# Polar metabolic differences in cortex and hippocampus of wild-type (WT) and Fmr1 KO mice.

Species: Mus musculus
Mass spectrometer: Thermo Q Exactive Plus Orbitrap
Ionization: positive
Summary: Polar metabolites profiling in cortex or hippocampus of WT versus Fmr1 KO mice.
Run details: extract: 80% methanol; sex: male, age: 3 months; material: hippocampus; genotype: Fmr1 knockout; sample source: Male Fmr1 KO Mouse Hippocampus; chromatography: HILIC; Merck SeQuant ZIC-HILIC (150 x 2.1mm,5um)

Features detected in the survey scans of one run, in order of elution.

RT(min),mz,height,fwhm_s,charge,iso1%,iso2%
6.51,120.090,6.2e4,22,-,-,-
6.51,843.460,5.0e4,9,3,139,-
6.54,260.053,3.2e5,20,-,-,-
6.54,158.045,3.1e5,22,-,-,-
6.54,194.048,1.5e5,26,-,-,-
6.54,217.118,1.2e5,29,-,-,-
6.54,273.048,1.0e5,17,-,-,-
6.54,270.145,7.2e4,23,-,-,-
6.54,652.300,6.2e4,12,-,-,-
6.54,219.174,5.4e4,17,-,-,-
6.54,221.074,3.9e4,6,-,-,-
6.56,168.065,1.8e5,32,-,-,-
6.56,118.083,1.3e5,12,-,-,-
6.56,162.050,1.2e5,16,-,-,-
6.56,192.123,6.7e4,19,-,-,-
6.56,149.060,5.2e4,23,-,-,-
6.56,314.269,5.1e4,7,-,-,-
6.56,241.180,4.9e4,17,-,-,-
6.58,457.111,8.9e4,26,-,-,-
6.58,167.076,7.6e4,16,-,-,-
6.58,142.123,7.5e4,41,-,-,-
6.58,766.660,7.5e4,12,-,-,-
6.58,256.263,5.8e4,35,-,-,-
6.58,457.190,5.1e4,10,-,-,-
6.61,175.071,4.8e5,20,-,-,-
6.61,127.050,1.9e5,17,-,-,-
6.61,118.091,1.2e5,22,-,-,-
6.61,215.223,7.5e4,36,-,-,-
6.61,222.108,7.5e4,10,-,-,-
6.61,236.073,5.2e4,17,-,-,-
6.61,85.077,4.8e4,12,-,-,-
6.63,212.091,2.6e5,23,-,-,-
6.63,240.109,1.0e5,25,-,-,-
6.63,153.041,8.8e4,17,-,-,-
6.63,175.023,8.5e4,12,-,-,-
6.63,193.122,6.3e4,28,-,-,-
6.63,155.081,6.2e4,14,-,-,-
6.63,133.061,6.0e4,19,-,-,-
6.66,188.054,1.2e5,12,-,-,-
6.66,157.097,7.5e4,56,-,-,-
6.66,88.040,6.1e4,19,-,-,-
6.68,116.066,2.9e5,10,-,-,-
6.68,129.139,2.5e5,95,-,-,-
6.68,89.060,8.4e4,54,-,-,-
6.68,227.114,8.2e4,26,-,-,-
6.68,865.267,7.1e4,7,-,-,-
6.68,715.416,6.7e4,12,-,-,-
6.70,90.092,3.6e5,29,-,-,-
6.70,112.112,2.4e5,116,-,-,-
6.70,271.143,1.2e5,39,-,-,-
6.70,328.062,1.1e5,20,-,-,-
6.70,778.280,8.9e4,10,-,-,-
6.70,116.062,7.3e4,35,-,-,-
6.70,144.927,7.2e4,49,-,-,-
6.70,159.149,5.5e4,38,-,-,-
6.73,153.054,1.3e5,17,-,-,-
6.73,126.091,8.2e4,29,-,-,-
6.73,133.101,7.7e4,87,-,-,-
6.75,116.066,4.5e5,20,-,-,-
6.75,189.073,3.5e5,17,-,-,-
6.75,324.052,1.6e5,27,-,-,-
6.78,746.383,1.8e5,14,-,-,-
6.78,135.030,1.6e5,16,-,-,-
6.78,766.445,1.1e5,10,-,-,-
6.78,160.035,1.1e5,13,-,-,-
6.78,778.030,1.1e5,16,-,-,-
6.78,343.147,9.5e4,16,-,-,-
6.78,143.154,5.8e4,10,-,-,-
6.80,189.123,5.2e5,23,-,-,-
6.80,71.069,4.6e5,19,-,-,-
6.80,589.172,3.0e5,13,-,-,-
6.80,215.139,1.8e5,30,-,-,-
6.80,147.168,1.0e5,53,-,-,-
6.80,116.112,9.0e4,14,-,-,-
6.80,120.066,8.3e4,52,-,-,-
6.82,117.068,3.4e5,13,-,-,-
6.82,688.739,1.9e5,16,-,-,-
6.82,778.093,1.7e5,12,-,-,-
6.82,116.080,1.6e5,6,-,-,-
6.82,940.678,1.0e5,17,2,155,-
6.82,116.030,9.3e4,17,-,-,-
6.82,174.039,7.6e4,26,-,-,-
6.85,232.174,2.7e5,23,-,-,-
6.85,940.982,2.6e5,16,-,-,-
6.85,323.058,2.6e5,23,-,-,-
6.85,941.081,2.4e5,19,-,-,-
6.85,778.156,1.3e5,17,-,-,-
6.85,941.382,1.3e5,14,-,-,-
6.85,126.103,1.1e5,20,-,-,-
6.85,327.158,1.1e5,19,-,-,-
6.85,172.097,5.7e4,9,-,-,-
6.87,163.112,2.0e5,30,-,-,-
6.87,825.631,9.3e4,9,-,-,-
6.87,211.105,9.1e4,13,-,-,-
6.90,115.123,5.0e5,221,-,-,-
6.90,162.102,2.8e5,7,-,-,-
6.90,639.758,2.0e5,12,-,-,-
6.90,214.099,1.3e5,82,-,-,-
6.90,158.092,1.2e5,14,-,-,-
6.90,273.108,1.0e5,19,-,-,-
